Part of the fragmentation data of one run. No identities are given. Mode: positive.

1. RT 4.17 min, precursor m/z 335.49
124.20; 4 / 139.18; 3 / 159.19; 2 / 173.54; 10 / 242.30; 2 / 243.35; 7 /
257.38; 5 / 275.41; 6 / 289.44; 4 / 294.42; 4 / 303.43; 13 / 317.43; 8 /
317.46; 33 / 318.41; 5 / 318.45; 7 / 335.45; 28 / 335.49; 100 / 335.53; 27 /
335.57; 4

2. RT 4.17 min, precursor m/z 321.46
173.55; 4 / 229.32; 4 / 245.37; 4 / 271.38; 6 / 275.41; 5 / 277.43; 5 /
289.40; 10 / 290.39; 3 / 303.40; 3 / 303.43; 29 / 304.42; 4 / 304.44; 3 /
321.43; 3 / 321.46; 100 / 321.50; 31 / 321.54; 4

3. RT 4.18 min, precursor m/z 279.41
149.17; 13 / 173.54; 5 / 201.24; 7 / 201.30; 4 / 202.29; 4 / 216.12; 3 /
219.27; 29 / 219.33; 7 / 220.31; 4 / 229.32; 3 / 233.36; 6 / 234.34; 8 /
235.38; 5 / 247.35; 18 / 261.38; 28 / 262.33; 2 / 262.37; 13 / 262.40; 3 /
279.37; 77 / 279.41; 100 / 279.45; 30

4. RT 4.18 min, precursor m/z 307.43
104.13; 4 / 113.17; 8 / 115.15; 5 / 120.20; 9 / 136.21; 5 / 140.21; 12 /
161.25; 5 / 168.23; 12 / 221.12; 2 / 247.35; 6 / 257.35; 8 / 275.37; 7 /
289.40; 24 / 289.44; 8 / 290.39; 6 / 290.43; 6 / 307.43; 68 / 307.47; 100 /
307.51; 18

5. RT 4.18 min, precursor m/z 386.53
129.18; 31 / 173.54; 26 / 173.55; 33 / 227.18; 17 / 247.30; 17 / 247.34; 26 /
261.33; 26 / 289.36; 18 / 289.39; 45 / 293.39; 29 / 307.39; 47 / 307.42; 63 /
317.42; 28 / 325.41; 53 / 335.41; 47 / 335.44; 70 / 335.48; 34 / 353.44; 69 /
353.47; 100 / 371.47; 36 / 371.50; 57

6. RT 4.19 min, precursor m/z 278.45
149.17; 3 / 160.27; 4 / 173.55; 4 / 201.25; 6 / 204.27; 4 / 204.30; 4 /
214.13; 2 / 218.33; 6 / 219.27; 20 / 219.33; 3 / 233.36; 4 / 246.36; 5 /
247.35; 8 / 260.39; 5 / 260.42; 3 / 261.31; 2 / 261.38; 14 / 278.38; 10 /
278.41; 100 / 278.45; 90 / 278.49; 16

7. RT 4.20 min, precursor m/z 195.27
89.15; 19 / 93.16; 5 / 110.07; 7 / 114.08; 8 / 121.15; 7 / 133.22; 6 /
135.19; 10 / 135.21; 5 / 138.20; 9 / 159.21; 18 / 177.24; 100 / 177.28; 7 /
177.31; 6 / 195.27; 70 / 195.28; 20 / 195.31; 9 / 195.31; 6 / 195.34; 7 /
195.35; 5

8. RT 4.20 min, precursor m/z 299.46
89.15; 100 / 133.22; 57 / 177.29; 18 / 195.32; 4 / 239.39; 5 / 283.46; 70

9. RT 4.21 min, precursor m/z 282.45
89.15; 100 / 133.22; 43 / 177.29; 9 / 282.41; 6 / 282.45; 35 / 282.49; 14

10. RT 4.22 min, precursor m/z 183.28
57.00; 10 / 71.12; 28 / 73.01; 7 / 81.15; 19 / 91.04; 4 / 95.14; 12 /
95.18; 28 / 97.16; 20 / 99.14; 100 / 109.17; 12 / 114.08; 72 / 119.09; 6 /
123.20; 40 / 124.20; 14 / 125.18; 25 / 127.20; 14 / 132.10; 13 / 137.23; 23 /
142.10; 12 / 155.26; 24 / 160.13; 4 / 165.25; 33 / 183.28; 58 / 183.29; 12

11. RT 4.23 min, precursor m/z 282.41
89.15; 88 / 133.22; 42 / 173.54; 8 / 177.29; 8 / 194.31; 9 / 204.30; 5 /
222.37; 5 / 250.35; 6 / 264.38; 9 / 264.40; 4 / 264.42; 5 / 265.38; 4 /
282.38; 9 / 282.41; 16 / 282.45; 100 / 282.49; 37

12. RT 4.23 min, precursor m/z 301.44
89.15; 100 / 90.15; 52 / 98.16; 16 / 133.22; 44 / 134.22; 39 / 177.29; 10 /
178.29; 15 / 240.39; 4 / 241.36; 6 / 283.46; 5 / 284.46; 100 / 301.42; 6 /
301.44; 4 / 301.45; 11 / 301.49; 7

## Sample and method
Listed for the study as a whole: Synechococcus, environmental samples
MS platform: Orbitrap ID-X
Run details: method: Orbitrap ID-X, positive mode, MS2; extract: PPL solid-phase extraction; material: marine dissolved organic matter
Project: DOM Interlab-LCMS 2021 - lab13
Accession: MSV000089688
